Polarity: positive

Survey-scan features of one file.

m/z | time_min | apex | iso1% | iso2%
568.578 | 15.54 | 4.5e1 | - | -
574.532 | 15.54 | 3.8e1 | - | -
605.583 | 15.54 | 3.1e1 | - | -
596.621 | 15.54 | 3.1e1 | - | -
547.518 | 15.54 | 2.0e1 | - | -
337.265 | 15.54 | 1.9e1 | - | -
113.964 | 15.54 | 1.2e1 | - | -
612.509 | 15.54 | 1.2e1 | - | -
687.138 | 15.54 | 1.1e1 | - | -
608.609 | 15.55 | 5.8e1 | - | -
578.563 | 15.55 | 5.7e1 | - | -
618.593 | 15.55 | 5.0e1 | - | -
636.634 | 15.55 | 4.6e1 | 57 | -
548.520 | 15.55 | 4.3e1 | - | -
522.499 | 15.55 | 4.0e1 | - | -
540.543 | 15.55 | 3.8e1 | - | -
565.545 | 15.55 | 3.2e1 | - | -
652.659 | 15.55 | 3.0e1 | - | -
674.664 | 15.55 | 2.7e1 | - | -
589.558 | 15.55 | 2.3e1 | - | -
572.511 | 15.55 | 2.2e1 | - | -
717.702 | 15.55 | 1.4e1 | - | -
101.966 | 15.55 | 1.3e1 | - | -
108.516 | 15.55 | 1.2e1 | - | -
142.992 | 15.56 | 2.8e1 | - | -
621.611 | 15.56 | 2.6e1 | - | -
690.688 | 15.56 | 2.5e1 | - | -
112.093 | 15.56 | 1.8e1 | - | -
114.019 | 15.56 | 1.7e1 | - | -
102.089 | 15.56 | 1.5e1 | - | -
504.467 | 15.56 | 1.4e1 | - | -
182.967 | 15.57 | 6.1e1 | - | -
608.618 | 15.57 | 5.1e1 | - | -
606.600 | 15.57 | 4.9e1 | 59 | -
449.270 | 15.57 | 4.1e1 | - | -
138.978 | 15.57 | 3.4e1 | - | -
593.592 | 15.57 | 3.1e1 | - | -
498.504 | 15.57 | 2.9e1 | - | -
649.639 | 15.57 | 2.2e1 | - | -
594.275 | 15.57 | 2.2e1 | - | -
542.218 | 15.57 | 1.9e1 | - | -
556.586 | 15.57 | 1.9e1 | - | -
500.524 | 15.57 | 1.5e1 | - | -
465.268 | 15.57 | 1.4e1 | - | -
485.293 | 15.58 | 5.5e1 | - | -
509.291 | 15.58 | 2.4e1 | - | -
686.651 | 15.58 | 1.9e1 | - | -
597.624 | 15.58 | 1.9e1 | - | -
185.997 | 15.58 | 1.5e1 | - | -
562.542 | 15.58 | 4.4e1 | - | -
551.538 | 15.58 | 3.3e1 | - | -
101.010 | 15.58 | 2.9e1 | - | -
538.534 | 15.59 | 5.4e1 | - | -
632.613 | 15.59 | 3.9e1 | - | -
245.879 | 15.59 | 3.1e1 | - | -
676.669 | 15.59 | 2.8e1 | 61 | -
661.639 | 15.59 | 2.2e1 | - | -
528.550 | 15.59 | 2.0e1 | - | -
117.966 | 15.59 | 1.7e1 | - | -
468.296 | 15.59 | 1.4e1 | - | -
592.582 | 15.60 | 5.6e1 | - | -
624.645 | 15.60 | 4.5e1 | 42 | -
145.958 | 15.60 | 3.5e1 | - | -
616.587 | 15.60 | 3.4e1 | - | -
581.579 | 15.60 | 3.1e1 | - | -
591.564 | 15.60 | 2.8e1 | - | -
682.611 | 15.60 | 1.1e1 | - | -
125.974 | 15.60 | 1.1e1 | - | -
465.262 | 15.60 | 1.1e1 | - | -
100.014 | 15.61 | 4.5e1 | - | -
623.633 | 15.61 | 3.6e1 | - | -
534.505 | 15.61 | 3.5e1 | - | -
512.523 | 15.61 | 3.4e1 | - | -
580.224 | 15.61 | 3.0e1 | - | -
582.237 | 15.61 | 1.5e1 | - | -
550.538 | 15.62 | 5.8e1 | - | -
568.586 | 15.62 | 5.5e1 | - | -
508.267 | 15.62 | 5.5e1 | - | -
582.595 | 15.62 | 4.3e1 | - | -
662.658 | 15.62 | 3.7e1 | - | -
522.513 | 15.62 | 3.6e1 | - | -
560.530 | 15.62 | 3.4e1 | - | -
142.988 | 15.62 | 1.9e1 | - | -
182.193 | 15.62 | 1.6e1 | - | -
302.985 | 15.62 | 1.6e1 | - | -
681.709 | 15.62 | 1.2e1 | - | -
564.546 | 15.63 | 5.8e1 | - | -
578.560 | 15.63 | 5.7e1 | 55 | -
529.255 | 15.63 | 3.2e1 | - | -
555.575 | 15.63 | 2.3e1 | - | -
651.646 | 15.63 | 2.1e1 | - | -
686.644 | 15.63 | 2.1e1 | - | -
486.299 | 15.63 | 1.7e1 | - | -
668.590 | 15.63 | 1.4e1 | - | -
632.604 | 15.64 | 3.8e1 | 48 | -
480.448 | 15.64 | 1.9e1 | - | -
927.234 | 15.64 | 1.7e1 | - | -
716.698 | 15.64 | 1.5e1 | - | -
533.493 | 15.64 | 1.3e1 | - | -
657.614 | 15.64 | 1.1e1 | - | -
562.533 | 15.64 | 5.5e1 | - | -
540.554 | 15.64 | 4.7e1 | - | -
482.469 | 15.64 | 2.5e1 | - | -
165.991 | 15.64 | 2.3e1 | - | -
498.512 | 15.64 | 2.2e1 | - | -
642.595 | 15.64 | 2.2e1 | - | -
493.440 | 15.64 | 1.2e1 | - | -
610.635 | 15.65 | 4.5e1 | - | -
526.530 | 15.65 | 3.9e1 | 42 | -
525.516 | 15.65 | 2.7e1 | - | -
509.496 | 15.65 | 2.0e1 | - | -
698.631 | 15.65 | 1.3e1 | - | -
622.626 | 15.66 | 4.8e1 | - | -
138.977 | 15.66 | 2.4e1 | - | -
171.154 | 15.66 | 1.5e1 | - | -
536.518 | 15.67 | 5.8e1 | - | -
531.263 | 15.67 | 1.6e1 | - | -
560.522 | 15.68 | 3.9e1 | - | -
567.573 | 15.68 | 3.3e1 | - | -
558.498 | 15.68 | 2.5e1 | - | -
385.349 | 15.68 | 2.4e1 | - | -
575.558 | 15.68 | 1.5e1 | - | -
587.529 | 15.68 | 1.4e1 | - | -
536.526 | 15.69 | 5.2e1 | - | -
520.487 | 15.69 | 3.2e1 | - | -
508.495 | 15.69 | 2.8e1 | - | -
498.502 | 15.69 | 2.6e1 | - | -
475.233 | 15.69 | 1.8e1 | - | -
504.450 | 15.69 | 1.2e1 | - | -
141.985 | 15.69 | 5.2e1 | - | -
650.665 | 15.69 | 3.9e1 | - | -
497.481 | 15.69 | 1.7e1 | - | -
511.489 | 15.70 | 2.1e1 | - | -
841.528 | 15.71 | 4.7e1 | - | -
582.584 | 15.71 | 4.6e1 | - | -
548.515 | 15.71 | 3.7e1 | - | -
842.520 | 15.71 | 3.2e1 | - | -
256.920 | 15.71 | 1.3e1 | - | -
602.555 | 15.72 | 3.7e1 | - | -
186.983 | 15.72 | 3.4e1 | - | -
674.660 | 15.72 | 3.1e1 | 61 | -
182.194 | 15.72 | 1.9e1 | - | -
514.535 | 15.72 | 1.7e1 | - | -
566.567 | 15.73 | 6.8e1 | - | -
552.555 | 15.73 | 6.3e1 | - | -
758.479 | 15.73 | 5.6e1 | - | -
662.663 | 15.73 | 3.9e1 | - | -
539.534 | 15.73 | 3.0e1 | - | -
764.444 | 15.73 | 2.7e1 | - | -
146.981 | 15.73 | 2.4e1 | - | -
470.481 | 15.73 | 1.8e1 | - | -
217.109 | 15.73 | 1.1e1 | - | -
626.601 | 15.74 | 3.3e1 | - | -
666.675 | 15.74 | 3.0e1 | - | -
102.128 | 15.74 | 2.4e1 | - | -
532.486 | 15.74 | 2.3e1 | - | -
484.493 | 15.74 | 2.2e1 | - | -
562.528 | 15.75 | 4.9e1 | - | -
471.247 | 15.75 | 2.8e1 | - | -
625.640 | 15.75 | 2.7e1 | - | -
449.278 | 15.75 | 2.6e1 | - | -
467.277 | 15.75 | 2.5e1 | - | -
365.276 | 15.75 | 2.5e1 | - | -
101.012 | 15.75 | 2.2e1 | - | -
584.518 | 15.75 | 1.4e1 | - | -
499.497 | 15.75 | 1.4e1 | - | -
662.654 | 15.75 | 4.1e1 | - | -
638.663 | 15.75 | 4.0e1 | - | -
549.520 | 15.75 | 2.5e1 | - | -
587.522 | 15.75 | 1.5e1 | - | -
140.996 | 15.76 | 5.9e1 | - | -
646.629 | 15.76 | 5.2e1 | - | -
182.967 | 15.76 | 4.7e1 | - | -
581.576 | 15.76 | 3.5e1 | - | -
146.985 | 15.76 | 3.5e1 | - | -
546.500 | 15.76 | 3.3e1 | - | -
628.580 | 15.76 | 3.2e1 | - | -
635.626 | 15.76 | 2.8e1 | - | -
521.485 | 15.76 | 2.2e1 | - | -
506.470 | 15.76 | 1.9e1 | - | -
138.979 | 15.76 | 1.9e1 | - | -
659.633 | 15.76 | 1.8e1 | - | -
716.709 | 15.76 | 1.5e1 | - | -
582.594 | 15.77 | 4.5e1 | - | -
356.198 | 15.77 | 3.4e1 | - | -
551.528 | 15.77 | 3.4e1 | - | -
686.658 | 15.77 | 3.1e1 | - | -
575.534 | 15.77 | 2.7e1 | - | -
629.568 | 15.77 | 2.2e1 | - | -
525.521 | 15.77 | 2.1e1 | - | -
385.353 | 15.77 | 1.3e1 | - | -
538.532 | 15.78 | 5.3e1 | - | -
649.641 | 15.78 | 3.1e1 | - | -
607.416 | 15.78 | 2.5e1 | - | -
661.644 | 15.78 | 2.2e1 | - | -
171.150 | 15.78 | 1.6e1 | - | -
554.571 | 15.79 | 5.3e1 | - | -
496.488 | 15.79 | 2.8e1 | - | -
115.966 | 15.79 | 2.4e1 | - | -
413.271 | 15.79 | 2.3e1 | - | -
531.276 | 15.79 | 1.9e1 | - | -
631.594 | 15.80 | 3.0e1 | - | -
337.282 | 15.80 | 2.9e1 | - | -
284.917 | 15.80 | 2.8e1 | - | -
645.615 | 15.80 | 2.4e1 | - | -
679.675 | 15.80 | 2.3e1 | - | -
689.663 | 15.80 | 1.9e1 | - | -
286.910 | 15.80 | 1.7e1 | - | -
660.642 | 15.80 | 4.3e1 | - | -
632.605 | 15.80 | 4.1e1 | - | -
561.518 | 15.80 | 2.8e1 | - | -
494.479 | 15.80 | 2.7e1 | - | -
314.288 | 15.80 | 1.8e1 | - | -
670.629 | 15.80 | 1.8e1 | - | -
576.556 | 15.81 | 5.9e1 | - | -
540.545 | 15.81 | 4.7e1 | - | -
644.609 | 15.81 | 3.4e1 | - | -
591.561 | 15.81 | 3.1e1 | - | -
663.663 | 15.81 | 2.6e1 | - | -
615.561 | 15.81 | 2.1e1 | - | -
604.573 | 15.82 | 5.5e1 | - | -
596.603 | 15.82 | 5.4e1 | - | -
520.491 | 15.82 | 2.9e1 | - | -
511.503 | 15.82 | 2.1e1 | - | -
436.374 | 15.82 | 1.2e1 | - | -
170.100 | 15.82 | 1.2e1 | - | -
619.601 | 15.83 | 3.1e1 | - | -
623.629 | 15.83 | 2.6e1 | - | -
589.541 | 15.83 | 2.6e1 | - | -
704.694 | 15.83 | 2.2e1 | - | -
182.190 | 15.83 | 2.1e1 | - | -
518.474 | 15.83 | 2.0e1 | - | -
497.486 | 15.83 | 1.6e1 | - | -
580.582 | 15.84 | 6.9e1 | - | -
524.521 | 15.84 | 4.5e1 | - | -
605.582 | 15.84 | 4.2e1 | - | -
565.553 | 15.84 | 3.6e1 | - | -
609.619 | 15.84 | 3.4e1 | - | -
521.472 | 15.84 | 2.2e1 | - | -
700.669 | 15.85 | 2.1e1 | - | -
478.428 | 15.85 | 1.5e1 | - | -
526.534 | 15.86 | 3.8e1 | - | -
141.983 | 15.86 | 3.8e1 | - | -
672.639 | 15.86 | 3.3e1 | - | -
537.522 | 15.86 | 2.7e1 | - | -
112.088 | 15.86 | 1.9e1 | - | -
705.687 | 15.86 | 1.7e1 | - | -
273.170 | 15.86 | 1.5e1 | - | -
513.530 | 15.86 | 1.3e1 | - | -
698.663 | 15.86 | 1.2e1 | - | -
652.660 | 15.86 | 4.7e1 | - | -
623.637 | 15.86 | 3.6e1 | - | -
600.543 | 15.86 | 3.1e1 | - | -
614.576 | 15.86 | 3.0e1 | - | -
145.955 | 15.86 | 2.8e1 | - | -
339.353 | 15.86 | 2.7e1 | - | -
101.012 | 15.86 | 1.9e1 | - | -
694.669 | 15.86 | 1.9e1 | - | -
519.475 | 15.86 | 1.5e1 | - | -
538.531 | 15.87 | 6.4e1 | - | -
512.521 | 15.87 | 2.8e1 | - | -
339.344 | 15.87 | 2.2e1 | - | -
525.535 | 15.87 | 1.8e1 | - | -
165.994 | 15.87 | 1.6e1 | - | -
507.469 | 15.87 | 1.4e1 | - | -
594.599 | 15.88 | 6.4e1 | - | -
554.564 | 15.88 | 6.3e1 | - | -
602.566 | 15.88 | 5.1e1 | - | -
604.588 | 15.88 | 5.0e1 | - | -
648.645 | 15.88 | 4.5e1 | - | -
551.537 | 15.88 | 3.6e1 | - | -
380.214 | 15.88 | 3.4e1 | - | -
584.608 | 15.88 | 2.2e1 | - | -
102.126 | 15.88 | 2.2e1 | - | -
528.553 | 15.88 | 1.8e1 | - | -
653.675 | 15.88 | 1.6e1 | - | -
505.438 | 15.88 | 1.2e1 | - | -
636.639 | 15.89 | 5.3e1 | 58 | -
141.989 | 15.89 | 3.3e1 | - | -
674.650 | 15.89 | 3.0e1 | - | -
542.567 | 15.89 | 1.9e1 | - | -
712.650 | 15.89 | 1.5e1 | - | -
746.747 | 15.89 | 1.5e1 | - | -
505.248 | 15.89 | 1.2e1 | - | -
313.279 | 15.90 | 5.2e1 | - | -
664.672 | 15.90 | 3.9e1 | 59 | -
561.515 | 15.90 | 3.0e1 | - | -
652.680 | 15.90 | 2.8e1 | - | -
186.984 | 15.90 | 2.6e1 | - | -
670.620 | 15.90 | 2.3e1 | - | -
509.494 | 15.90 | 1.7e1 | - | -
514.529 | 15.90 | 1.7e1 | - | -
468.463 | 15.90 | 1.6e1 | - | -
100.959 | 15.90 | 1.4e1 | - | -
614.563 | 15.91 | 3.8e1 | - | -
583.598 | 15.91 | 3.3e1 | - | -
498.501 | 15.91 | 2.5e1 | - | -
730.721 | 15.91 | 1.6e1 | - | -
228.196 | 15.91 | 1.3e1 | - | -
606.598 | 15.91 | 6.4e1 | - | -
579.571 | 15.91 | 4.6e1 | - | -
581.585 | 15.91 | 3.6e1 | - | -
539.537 | 15.91 | 3.3e1 | - | -
520.482 | 15.91 | 2.9e1 | - | -
102.130 | 15.91 | 2.7e1 | - | -
284.917 | 15.91 | 2.6e1 | - | -
243.891 | 15.92 | 5.2e1 | - | -
115.968 | 15.92 | 1.7e1 | - | -
529.271 | 15.92 | 1.3e1 | - | -
182.964 | 15.93 | 4.0e1 | - | -
337.276 | 15.93 | 3.1e1 | - | -
136.025 | 15.93 | 2.8e1 | - | -
569.579 | 15.93 | 2.7e1 | - | -
647.622 | 15.93 | 2.6e1 | - | -
657.609 | 15.93 | 2.0e1 | - | -
244.887 | 15.93 | 1.1e1 | - | -
590.562 | 15.94 | 6.0e1 | - | -
662.655 | 15.94 | 5.5e1 | - | -
496.490 | 15.94 | 3.5e1 | - | -
672.652 | 15.94 | 2.6e1 | 65 | -
680.709 | 15.94 | 1.8e1 | - | -
523.497 | 15.94 | 1.8e1 | - | -
472.249 | 15.94 | 1.3e1 | - | -
616.576 | 15.95 | 3.5e1 | - | -
729.695 | 15.95 | 1.4e1 | - | -
493.456 | 15.95 | 1.3e1 | - | -
431.266 | 15.95 | 1.1e1 | - | -
620.606 | 15.96 | 5.9e1 | - | -
618.594 | 15.96 | 5.4e1 | - | -
634.625 | 15.96 | 5.2e1 | - | -
646.618 | 15.96 | 4.9e1 | - | -
536.510 | 15.96 | 4.8e1 | - | -
630.596 | 15.96 | 4.2e1 | - | -
597.601 | 15.96 | 2.4e1 | - | -
511.512 | 15.96 | 1.9e1 | - | -
484.486 | 15.96 | 1.6e1 | - | -
171.144 | 15.96 | 1.3e1 | - | -
564.544 | 15.97 | 6.9e1 | - | -
604.582 | 15.97 | 6.3e1 | - | -
338.341 | 15.97 | 5.4e1 | - | -
582.602 | 15.97 | 5.2e1 | - | -
621.619 | 15.97 | 3.1e1 | - | -
556.573 | 15.97 | 2.5e1 | - | -
223.994 | 15.97 | 2.4e1 | - | -
506.484 | 15.97 | 2.1e1 | - | -
138.980 | 15.97 | 1.2e1 | - | -
577.556 | 15.97 | 3.8e1 | - | -
337.280 | 15.97 | 2.6e1 | - | -
653.678 | 15.97 | 2.4e1 | - | -
716.696 | 15.97 | 2.0e1 | - | -
611.631 | 15.97 | 1.7e1 | - | -
541.552 | 15.97 | 1.7e1 | - | -
608.609 | 15.98 | 6.4e1 | - | -
638.655 | 15.98 | 5.0e1 | 45 | -
567.579 | 15.98 | 3.9e1 | - | -
674.647 | 15.98 | 3.5e1 | - | -
563.536 | 15.98 | 2.9e1 | - | -
413.271 | 15.98 | 2.4e1 | - | -
509.487 | 15.98 | 2.2e1 | - | -
103.958 | 15.98 | 2.2e1 | - | -
580.587 | 15.99 | 7.0e1 | - | -
568.576 | 15.99 | 5.7e1 | - | -
560.519 | 15.99 | 4.2e1 | - | -
522.508 | 15.99 | 3.9e1 | - | -
526.539 | 15.99 | 3.5e1 | - | -
730.727 | 15.99 | 1.5e1 | - | -
644.609 | 16.00 | 3.7e1 | - | -
182.964 | 16.00 | 3.1e1 | - | -
603.569 | 16.00 | 2.6e1 | - | -
472.254 | 16.00 | 1.4e1 | - | -
510.503 | 16.01 | 4.3e1 | - | -
579.579 | 16.01 | 3.3e1 | - | -
647.643 | 16.01 | 2.9e1 | - | -
672.638 | 16.01 | 2.7e1 | - | -
666.688 | 16.01 | 2.6e1 | - | -
665.388 | 16.01 | 2.3e1 | - | -
648.639 | 16.02 | 4.9e1 | - | -
275.276 | 16.02 | 4.2e1 | - | -
588.554 | 16.02 | 3.8e1 | - | -
665.664 | 16.02 | 2.0e1 | - | -
542.574 | 16.02 | 1.9e1 | - | -
607.599 | 16.02 | 3.6e1 | - | -
145.959 | 16.02 | 2.7e1 | - | -
596.610 | 16.03 | 5.5e1 | - | -
605.569 | 16.03 | 3.4e1 | - | -
692.699 | 16.03 | 2.7e1 | - | -
690.701 | 16.03 | 2.5e1 | - | -
183.142 | 16.03 | 2.1e1 | - | -
601.545 | 16.03 | 1.8e1 | - | -
115.964 | 16.03 | 1.4e1 | - | -
222.151 | 16.04 | 6.8e1 | - | -
538.538 | 16.04 | 5.6e1 | - | -
552.544 | 16.04 | 5.4e1 | - | -
610.635 | 16.04 | 4.9e1 | - | -
664.669 | 16.04 | 3.4e1 | 68 | -
658.631 | 16.04 | 3.3e1 | - | -
256.158 | 16.04 | 2.2e1 | - | -
339.340 | 16.04 | 1.9e1 | - | -
170.100 | 16.04 | 1.4e1 | - | -
112.089 | 16.04 | 1.4e1 | - | -
